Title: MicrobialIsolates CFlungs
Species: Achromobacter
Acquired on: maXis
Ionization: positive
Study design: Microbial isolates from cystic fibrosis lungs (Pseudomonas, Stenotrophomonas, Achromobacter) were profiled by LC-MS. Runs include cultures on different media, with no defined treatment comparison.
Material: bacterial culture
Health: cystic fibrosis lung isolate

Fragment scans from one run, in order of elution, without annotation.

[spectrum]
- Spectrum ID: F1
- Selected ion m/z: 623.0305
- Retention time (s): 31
mass	int
212.913	143
287.945	178
290.927	163
311.948	172
329.957	261
332.935	160
351.958	227
352.952	159
373.967	162
393.972	393
413.975	159
455.989	168
475.992	386
477.985	441
540.004	977
541.019	151
558.019	477
623.031	999

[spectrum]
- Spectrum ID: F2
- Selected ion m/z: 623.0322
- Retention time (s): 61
mass	int
289.944	200
290.928	113
309.948	91
311.947	96
331.954	137
351.958	130
393.968	393
413.977	213
415.973	224
455.987	235
475.993	375
477.988	370
478.987	97
540.006	999
541.009	103
558.015	376
559.016	103
623.031	768

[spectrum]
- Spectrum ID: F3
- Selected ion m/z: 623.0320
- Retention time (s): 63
mass	int
289.944	176
309.953	127
311.951	106
329.960	111
331.955	296
351.960	200
393.970	450
413.978	298
415.975	250
455.987	292
457.985	106
475.993	340
476.998	103
477.990	346
540.008	888
541.012	100
558.016	335
623.031	999

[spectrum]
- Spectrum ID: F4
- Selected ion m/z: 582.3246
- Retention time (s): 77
mass	int
129.102	255
215.140	195
240.134	120
343.234	34
582.323	999

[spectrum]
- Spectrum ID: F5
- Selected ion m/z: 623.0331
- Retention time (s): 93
mass	int
269.937	113
287.948	104
289.941	140
311.946	161
331.954	296
333.948	98
393.970	380
395.969	100
413.978	335
415.972	249
455.989	181
475.991	378
477.989	413
493.998	100
540.006	926
541.008	158
558.019	420
623.031	999

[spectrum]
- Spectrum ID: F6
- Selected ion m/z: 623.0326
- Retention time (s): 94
mass	int
269.937	126
289.941	125
331.955	169
351.958	172
353.958	98
393.972	408
395.967	122
413.975	369
415.970	268
455.988	302
457.979	101
475.994	432
477.989	402
478.984	99
540.007	860
541.004	102
558.020	302
623.032	999

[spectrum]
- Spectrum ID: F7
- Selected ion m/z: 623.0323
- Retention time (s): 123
mass	int
287.948	133
289.942	170
331.954	178
333.949	114
351.957	168
353.958	129
373.964	118
393.971	450
394.971	114
413.975	172
415.972	200
455.989	226
475.993	489
477.989	532
540.007	693
541.005	112
558.017	365
623.030	999

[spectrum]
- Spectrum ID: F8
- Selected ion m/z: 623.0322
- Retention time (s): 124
mass	int
289.943	165
291.938	132
329.955	133
331.954	176
333.951	133
351.959	178
353.955	143
373.969	153
393.973	448
413.975	267
415.975	236
455.987	270
475.992	448
477.989	417
540.005	817
541.011	128
558.016	380
623.031	999

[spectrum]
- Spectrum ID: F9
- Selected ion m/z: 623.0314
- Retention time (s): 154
mass	int
269.935	93
285.956	92
289.943	116
290.926	95
291.941	101
331.952	123
393.973	268
411.987	101
413.974	186
415.973	163
455.987	318
457.982	86
475.994	459
477.988	394
540.006	999
541.005	101
558.015	458
623.032	981

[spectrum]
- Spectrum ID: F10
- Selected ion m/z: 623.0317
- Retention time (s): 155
mass	int
125.990	105
269.938	118
287.948	113
291.937	129
329.959	121
331.951	160
351.961	137
353.958	120
393.969	360
413.977	405
415.975	197
455.989	306
475.996	436
477.990	445
540.005	949
541.008	183
558.017	341
623.032	999

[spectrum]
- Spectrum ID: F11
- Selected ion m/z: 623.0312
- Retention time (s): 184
mass	int
269.940	109
289.942	138
331.952	265
351.960	195
352.942	135
353.958	137
373.959	126
393.969	347
413.976	327
415.971	261
455.988	330
457.983	130
475.991	438
477.985	458
540.005	852
541.006	131
558.018	361
623.032	999

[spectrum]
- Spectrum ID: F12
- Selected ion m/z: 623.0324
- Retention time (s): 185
mass	int
287.948	112
291.936	103
331.955	248
333.950	125
351.960	166
373.964	119
393.971	342
395.966	103
413.976	191
415.971	298
455.989	276
457.984	130
475.993	389
477.991	458
540.007	808
541.008	185
558.015	353
623.031	999

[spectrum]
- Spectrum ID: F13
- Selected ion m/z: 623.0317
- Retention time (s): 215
mass	int
125.993	108
245.939	115
269.938	122
329.960	104
331.951	169
351.964	174
391.973	106
393.970	356
413.974	213
415.973	121
455.989	281
457.980	196
475.990	281
477.988	451
540.006	862
541.011	157
558.016	360
623.032	999

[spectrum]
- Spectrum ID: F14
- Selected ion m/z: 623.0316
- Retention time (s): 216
mass	int
269.937	143
274.930	125
289.941	128
290.922	136
329.959	141
331.954	159
333.945	128
393.971	343
413.976	200
415.975	177
455.988	260
457.979	165
475.994	470
477.989	563
540.005	977
541.010	157
558.016	291
623.030	999

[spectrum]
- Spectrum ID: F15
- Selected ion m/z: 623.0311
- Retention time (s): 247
mass	int
287.951	112
289.944	168
309.955	112
329.958	133
331.953	237
351.960	207
391.974	95
393.971	456
413.977	327
415.974	119
455.991	291
457.981	143
475.994	329
477.990	435
540.005	749
541.007	169
558.015	274
623.032	999

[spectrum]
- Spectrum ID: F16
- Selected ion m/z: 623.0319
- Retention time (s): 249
mass	int
274.933	109
287.947	132
289.943	142
291.938	190
329.959	111
331.954	231
333.948	148
351.960	205
373.966	158
393.972	378
413.977	267
415.972	201
455.989	277
475.993	532
477.989	480
540.005	880
558.016	316
623.032	999

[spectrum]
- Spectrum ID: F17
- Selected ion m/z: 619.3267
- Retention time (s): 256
mass	int
274.927	154
287.947	163
291.939	150
331.954	324
351.959	208
391.972	238
393.969	497
413.978	311
415.970	303
455.988	308
475.991	616
477.987	999
494.011	165
540.006	875
541.006	224
558.017	600
559.028	175
619.319	200

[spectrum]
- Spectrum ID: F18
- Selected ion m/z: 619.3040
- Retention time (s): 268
mass	int
247.930	143
267.939	162
289.944	217
291.938	142
327.964	105
329.960	134
331.956	186
341.181	116
349.961	108
393.972	467
413.974	215
415.973	152
455.985	201
475.991	496
477.990	559
540.007	999
541.005	111
558.018	411

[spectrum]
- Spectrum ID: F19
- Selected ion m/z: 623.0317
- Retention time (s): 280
mass	int
125.993	112
287.946	100
289.946	127
291.936	106
309.955	129
331.954	191
351.963	175
393.973	380
413.978	237
415.975	188
455.988	214
457.985	137
475.994	435
477.989	439
540.007	681
541.008	135
558.016	308
623.032	999

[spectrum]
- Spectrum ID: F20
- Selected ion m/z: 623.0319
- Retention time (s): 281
mass	int
289.941	186
290.928	116
331.953	259
351.958	251
373.963	142
393.970	348
413.978	209
415.973	272
455.987	258
457.983	179
475.992	381
476.989	111
477.989	466
540.006	999
541.007	142
558.016	363
602.016	119
623.030	970

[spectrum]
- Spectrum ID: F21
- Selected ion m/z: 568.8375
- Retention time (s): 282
mass	int
133.059	75
198.125	67
200.178	35
213.087	105
226.118	177
230.114	999
231.116	110
243.137	36
329.178	60
339.202	129
340.207	41
371.188	35
440.249	52
468.244	182
469.248	54
502.804	36
566.359	39
568.835	312

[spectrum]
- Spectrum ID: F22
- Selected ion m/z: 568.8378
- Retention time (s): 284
mass	int
129.103	50
133.060	72
213.086	146
214.089	57
226.118	227
228.168	64
230.113	999
231.117	82
243.143	39
329.179	84
339.203	111
356.218	42
468.246	172
469.246	51
553.331	36
566.366	48
567.315	37
568.839	353

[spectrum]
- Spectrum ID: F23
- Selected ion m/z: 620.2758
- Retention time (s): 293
mass	int
217.135	224
245.128	238
292.923	156
311.946	142
331.953	201
351.957	300
360.192	357
373.963	292
393.970	435
413.974	296
415.974	178
455.986	397
475.992	449
477.990	500
540.005	999
541.004	163
558.017	438
620.278	166

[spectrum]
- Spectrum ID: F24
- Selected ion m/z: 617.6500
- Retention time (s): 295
mass	int
217.134	725
233.095	473
360.192	999
454.195	469
540.005	605
602.265	307

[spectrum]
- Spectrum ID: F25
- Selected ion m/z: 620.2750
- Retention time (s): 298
mass	int
217.133	205
269.936	206
274.937	158
289.944	134
331.956	173
351.963	256
352.945	134
360.190	274
393.967	345
413.976	416
415.973	175
455.988	341
457.984	138
475.992	375
477.989	479
540.005	999
558.017	439
620.269	256

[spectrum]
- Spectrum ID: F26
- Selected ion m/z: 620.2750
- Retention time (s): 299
mass	int
186.964	116
217.134	210
269.937	123
289.941	245
311.949	146
329.960	141
331.954	343
351.959	177
360.194	133
393.971	438
413.977	331
415.971	329
455.989	257
475.990	480
477.992	529
540.005	999
541.004	212
558.014	467

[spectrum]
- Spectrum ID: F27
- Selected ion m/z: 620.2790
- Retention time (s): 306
mass	int
186.962	146
267.942	154
268.984	116
289.943	105
290.923	118
309.950	114
331.952	297
351.959	109
373.963	104
393.970	433
413.979	303
415.973	178
455.986	314
475.993	370
477.987	356
540.006	999
541.004	111
558.019	536

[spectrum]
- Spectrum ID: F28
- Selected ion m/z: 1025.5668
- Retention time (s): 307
mass	int
245.115	152
342.182	157
355.162	91
455.261	244
472.292	115
486.271	92
555.330	88
583.322	517
584.327	179
653.401	97
654.405	89
682.397	135
781.457	194
782.459	128
827.428	520
828.429	325
829.433	90
1025.564	999

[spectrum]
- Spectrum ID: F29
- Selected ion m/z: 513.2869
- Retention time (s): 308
mass	int
120.080	116
148.059	84
167.117	59
171.149	231
195.112	85
199.144	142
217.133	135
227.100	71
245.113	999
246.119	154
342.181	156
343.188	94
358.209	66
375.238	69
414.219	328
414.719	220
415.216	60
455.265	169

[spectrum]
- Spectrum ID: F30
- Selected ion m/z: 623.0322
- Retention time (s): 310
mass	int
267.940	95
289.942	164
290.930	218
331.953	244
351.961	211
373.968	98
391.977	105
393.969	528
413.974	259
415.973	250
455.989	306
475.993	464
477.988	511
478.986	101
540.006	828
541.011	115
558.017	298
623.030	999

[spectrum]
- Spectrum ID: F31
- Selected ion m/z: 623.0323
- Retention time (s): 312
mass	int
267.941	113
287.945	125
289.946	139
291.938	129
292.924	168
329.957	138
331.955	135
351.960	158
393.975	279
413.978	269
415.972	112
455.987	231
457.984	129
475.994	390
477.989	586
540.006	866
558.016	386
623.033	999

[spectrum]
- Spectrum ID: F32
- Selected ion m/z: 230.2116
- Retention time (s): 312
mass	int
212.200	166
230.211	999

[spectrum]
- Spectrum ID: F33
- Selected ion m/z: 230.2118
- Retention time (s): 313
mass	int
212.201	143
213.205	27
230.212	999

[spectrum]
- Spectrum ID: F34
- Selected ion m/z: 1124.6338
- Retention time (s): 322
mass	int
245.126	65
342.181	84
344.182	120
454.225	79
455.261	138
472.240	108
554.335	63
583.325	460
584.319	82
653.400	108
654.398	62
682.388	112
781.458	257
782.464	160
926.496	463
927.500	286
928.498	64
1124.632	999

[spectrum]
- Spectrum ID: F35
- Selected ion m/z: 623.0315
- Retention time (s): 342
mass	int
287.946	160
289.944	144
311.946	135
331.952	142
333.950	131
373.963	131
393.969	304
413.975	215
415.970	179
455.986	268
457.986	192
475.994	283
477.987	648
478.990	123
540.007	999
541.006	150
558.014	321
623.031	868

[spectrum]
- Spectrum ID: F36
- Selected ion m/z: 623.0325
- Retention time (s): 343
mass	int
269.939	131
289.944	171
290.927	102
291.940	105
309.951	109
331.954	265
351.959	209
391.974	96
393.972	471
413.977	271
415.970	152
455.986	367
475.995	252
477.989	437
540.007	999
541.005	169
558.015	421
623.031	842

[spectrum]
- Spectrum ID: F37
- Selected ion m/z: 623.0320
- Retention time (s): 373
mass	int
245.935	160
287.945	159
290.928	121
291.938	128
311.948	132
331.954	242
351.960	213
391.973	123
393.972	370
413.975	381
415.973	137
455.985	268
475.993	324
477.992	365
540.006	874
541.014	115
558.015	396
623.030	999

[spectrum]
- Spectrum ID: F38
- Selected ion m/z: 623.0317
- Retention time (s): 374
mass	int
245.935	109
248.980	118
269.933	110
289.942	164
311.948	144
331.953	286
351.959	168
393.972	404
413.977	352
415.974	363
455.987	306
457.984	122
475.995	274
477.991	506
540.006	859
541.002	153
558.017	491
623.032	999

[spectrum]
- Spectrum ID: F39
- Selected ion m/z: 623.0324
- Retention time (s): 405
mass	int
274.927	93
289.942	221
290.927	150
292.919	88
331.952	283
333.947	164
351.961	112
393.968	360
395.960	101
413.976	200
415.972	195
455.987	235
475.993	298
477.989	533
478.990	87
540.008	769
558.015	566
623.031	999

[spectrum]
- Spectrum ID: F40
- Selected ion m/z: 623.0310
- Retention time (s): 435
mass	int
191.956	119
247.930	150
269.935	124
289.943	186
329.958	140
331.954	301
333.948	140
351.959	148
393.970	405
413.976	315
415.972	210
455.989	361
475.994	356
476.999	125
477.992	462
540.005	999
558.016	380
623.031	905

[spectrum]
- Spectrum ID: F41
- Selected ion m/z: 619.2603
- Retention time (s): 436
mass	int
228.911	131
269.939	165
289.940	182
290.925	113
331.950	287
351.957	214
393.971	351
413.977	395
415.978	213
455.987	389
475.992	271
477.990	675
540.006	999
541.002	119
558.016	368

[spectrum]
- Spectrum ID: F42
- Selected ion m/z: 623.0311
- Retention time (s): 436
mass	int
247.934	130
269.937	133
289.944	117
309.952	147
329.958	135
331.954	207
333.948	122
351.961	146
393.969	257
413.976	196
415.968	339
455.985	221
475.996	420
477.992	405
540.007	990
541.003	216
558.018	401
623.032	999

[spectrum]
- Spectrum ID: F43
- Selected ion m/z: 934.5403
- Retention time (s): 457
mass	int
155.011	25
216.062	37
217.064	22
237.221	38
280.260	32
311.258	452
312.260	118
391.220	21
434.267	76
452.276	999
453.280	270
454.282	43
474.260	21

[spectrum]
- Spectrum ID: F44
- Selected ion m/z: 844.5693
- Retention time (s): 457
mass	int
198.052	22
216.062	29
237.221	19
280.262	33
311.257	424
312.260	108
391.219	43
434.264	62
435.270	23
452.277	999
453.279	274
454.281	34

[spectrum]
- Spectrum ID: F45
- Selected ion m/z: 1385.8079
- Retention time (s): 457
mass	int
311.257	270
312.263	52
391.225	62
434.265	209
435.269	46
452.276	999
453.278	200
474.258	73
475.261	79
496.240	34
903.551	440
904.550	211
905.550	105
1385.795	42

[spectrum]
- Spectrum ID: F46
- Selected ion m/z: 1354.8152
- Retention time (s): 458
mass	int
311.258	274
312.260	73
434.266	231
435.267	44
436.289	41
452.277	999
453.280	218
454.279	57
474.263	60
903.543	383
904.546	225
905.552	76
1354.816	49

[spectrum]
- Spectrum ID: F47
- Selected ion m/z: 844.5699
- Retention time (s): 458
mass	int
155.008	17
216.064	40
237.219	14
280.263	34
311.258	430
312.261	93
391.224	43
434.265	84
435.267	25
452.277	999
453.280	265
454.286	58

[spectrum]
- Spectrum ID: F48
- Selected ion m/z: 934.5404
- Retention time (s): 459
mass	int
155.006	37
216.061	38
280.265	49
311.258	578
312.263	95
434.269	49
452.277	999
453.281	295
454.280	95

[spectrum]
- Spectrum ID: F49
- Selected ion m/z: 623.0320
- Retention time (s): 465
mass	int
289.942	147
290.928	166
291.936	133
292.925	221
331.954	247
351.961	207
352.950	137
353.955	180
393.972	297
413.977	295
415.970	184
455.987	359
457.982	186
475.995	374
477.989	523
540.007	808
558.017	273
623.032	999

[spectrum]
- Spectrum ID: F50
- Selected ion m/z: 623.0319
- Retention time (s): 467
mass	int
247.932	137
269.939	118
289.939	118
291.938	99
331.954	269
351.957	97
373.964	116
393.970	262
413.975	204
415.970	161
455.990	182
457.989	138
475.993	250
476.993	107
477.989	481
540.005	594
558.015	265
623.028	999

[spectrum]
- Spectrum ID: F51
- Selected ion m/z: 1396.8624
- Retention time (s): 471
mass	int
216.062	15
294.280	13
325.274	999
326.278	165
327.278	35
448.285	14
466.293	494
467.295	124
468.295	33
488.276	12
931.579	276
932.578	146
933.579	73
934.577	11
1396.856	43

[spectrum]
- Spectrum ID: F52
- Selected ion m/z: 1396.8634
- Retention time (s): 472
mass	int
294.279	20
325.274	999
326.278	171
327.277	34
448.278	29
466.294	483
467.297	139
468.300	22
931.578	254
932.581	140
933.584	41
1396.863	51

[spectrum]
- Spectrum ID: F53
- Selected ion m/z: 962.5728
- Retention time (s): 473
mass	int
233.224	20
234.229	20
294.282	36
325.274	999
326.277	264
327.281	20
448.280	27
466.294	666
467.296	146
468.297	47
469.290	16
488.268	20
962.581	16

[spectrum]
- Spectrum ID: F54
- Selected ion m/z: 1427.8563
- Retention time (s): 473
mass	int
294.280	22
325.275	999
326.277	180
327.279	71
445.244	27
466.293	529
467.297	156
468.300	19
488.273	117
489.271	28
931.576	354
932.581	236
933.584	53

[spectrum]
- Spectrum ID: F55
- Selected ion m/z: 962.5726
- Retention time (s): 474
mass	int
198.052	14
216.063	12
294.278	16
325.274	999
326.278	188
327.280	20
466.293	490
467.296	141
468.301	28

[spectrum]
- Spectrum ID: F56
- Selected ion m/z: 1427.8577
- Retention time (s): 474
mass	int
216.063	16
294.278	19
325.274	999
325.353	12
326.277	242
327.282	29
448.278	25
466.293	659
467.293	141
468.295	32
488.276	54
519.265	15
931.578	339
932.578	204
933.584	78
934.592	19
962.562	16
1427.853	24

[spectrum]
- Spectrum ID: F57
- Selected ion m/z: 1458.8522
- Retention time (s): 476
mass	int
294.278	30
325.274	999
326.277	268
327.283	69
448.288	40
466.292	618
467.294	207
468.297	32
962.570	386
963.574	240
964.574	54
965.585	35

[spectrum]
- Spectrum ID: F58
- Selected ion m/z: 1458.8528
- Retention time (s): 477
mass	int
294.280	40
325.274	999
326.277	205
327.279	34
448.282	84
466.293	887
467.294	262
468.301	52
488.282	32
962.570	384
963.576	247
964.575	44
965.593	30

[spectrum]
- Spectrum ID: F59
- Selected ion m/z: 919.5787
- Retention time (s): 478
mass	int
313.274	972
314.276	288
325.272	291
326.277	205
454.292	700
455.297	241
466.292	999
467.298	147
677.985	150
919.580	181

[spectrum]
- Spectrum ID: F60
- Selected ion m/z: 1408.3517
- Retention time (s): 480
mass	int
325.274	153
326.275	43
448.280	167
466.293	999
467.294	218
468.301	61
488.275	496
489.276	123
931.579	311
932.582	158
953.542	57
954.567	43
1396.869	64

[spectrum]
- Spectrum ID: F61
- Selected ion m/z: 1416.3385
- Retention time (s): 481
mass	int
325.274	184
326.274	85
448.282	147
454.296	38
466.294	999
467.294	322
468.298	85
488.272	387
489.274	94
931.578	302
932.583	191
933.578	75
969.520	130
970.532	69
1396.847	90
1416.349	39

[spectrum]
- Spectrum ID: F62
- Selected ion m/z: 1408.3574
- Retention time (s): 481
mass	int
216.062	47
325.274	154
326.277	46
448.280	63
466.293	999
467.294	223
468.298	63
488.272	397
489.280	115
931.577	304
932.582	148
933.594	36
953.543	33
962.548	38
1396.876	47
1397.858	34

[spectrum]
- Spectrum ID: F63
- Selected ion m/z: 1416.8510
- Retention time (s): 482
mass	int
325.272	158
326.278	45
448.282	157
466.292	999
467.296	247
488.274	546
489.281	91
931.579	249
932.583	171
953.567	88
954.555	55
969.515	97
970.523	52

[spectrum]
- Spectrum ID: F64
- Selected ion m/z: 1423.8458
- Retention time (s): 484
mass	int
325.275	137
326.276	54
448.281	143
466.293	999
467.294	237
488.276	77
489.275	76
519.262	39
931.577	415
932.580	142

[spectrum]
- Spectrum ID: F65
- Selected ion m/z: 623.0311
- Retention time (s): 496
mass	int
168.002	130
289.943	132
290.927	167
309.948	129
331.953	238
351.958	168
353.956	174
393.970	304
413.979	302
455.986	224
457.979	177
475.997	193
476.992	127
477.991	466
540.005	812
541.014	141
558.014	380
623.032	999

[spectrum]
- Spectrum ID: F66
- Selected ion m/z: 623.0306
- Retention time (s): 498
mass	int
269.935	141
311.945	106
329.956	132
331.954	209
349.963	115
351.957	162
353.952	100
393.971	275
411.985	97
413.976	288
415.971	271
455.988	315
475.993	307
477.987	516
540.005	978
541.004	140
558.016	453
623.031	999

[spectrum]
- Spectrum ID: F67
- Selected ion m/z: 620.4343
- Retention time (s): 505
mass	int
269.939	298
274.933	144
289.945	131
290.928	233
291.936	140
329.958	246
331.953	283
349.964	253
352.941	196
393.968	361
413.972	283
415.972	374
455.988	427
475.991	586
477.991	669
540.005	999
541.010	161
558.015	504

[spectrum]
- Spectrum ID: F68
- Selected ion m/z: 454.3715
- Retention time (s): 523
mass	int
109.100	64
113.000	206
135.117	54
149.134	82
169.026	432
187.037	141
233.230	53
251.233	77
325.274	999
326.277	305
327.281	97
419.254	331
420.259	70
437.345	60

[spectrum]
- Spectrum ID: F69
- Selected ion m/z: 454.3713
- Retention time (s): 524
mass	int
109.103	50
113.000	159
169.026	374
325.273	999
326.277	158
327.280	39
339.280	42
419.254	291
420.252	55
437.342	43

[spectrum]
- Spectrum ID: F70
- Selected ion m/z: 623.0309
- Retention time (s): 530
mass	int
247.932	145
269.934	145
289.944	169
329.960	114
331.951	128
351.962	211
373.972	169
393.969	298
413.979	198
415.971	205
433.982	134
455.986	164
457.982	160
475.993	327
477.990	325
540.006	716
558.019	486
623.031	999

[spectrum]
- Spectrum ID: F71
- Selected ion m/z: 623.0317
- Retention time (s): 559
mass	int
274.935	121
289.945	119
290.925	221
331.954	245
351.963	277
393.970	378
411.976	134
413.975	336
415.974	208
455.985	400
456.995	127
457.986	160
475.993	338
477.987	483
540.006	828
558.019	326
559.027	118
623.032	999

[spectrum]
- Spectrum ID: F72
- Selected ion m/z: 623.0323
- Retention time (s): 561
mass	int
267.940	116
287.947	134
289.940	180
290.926	178
291.939	150
331.952	299
351.958	133
391.974	117
393.968	332
413.976	155
415.973	191
455.986	253
475.991	249
477.989	584
540.008	999
541.013	160
558.015	374
623.031	859

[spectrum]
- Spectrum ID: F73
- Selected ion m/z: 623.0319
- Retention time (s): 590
mass	int
246.931	115
269.935	132
291.939	159
331.951	305
351.957	237
374.020	115
391.981	138
393.973	293
413.975	276
415.971	228
416.955	193
455.987	260
475.992	452
476.983	125
477.991	448
540.004	734
558.014	314
623.030	999

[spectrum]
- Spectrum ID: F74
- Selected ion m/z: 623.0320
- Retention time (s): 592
mass	int
245.935	163
269.937	117
289.943	236
331.954	151
333.954	161
349.967	127
352.943	137
373.960	135
393.969	334
413.979	306
415.971	124
455.986	247
475.997	350
477.988	573
540.007	989
541.010	196
558.013	271
623.031	999
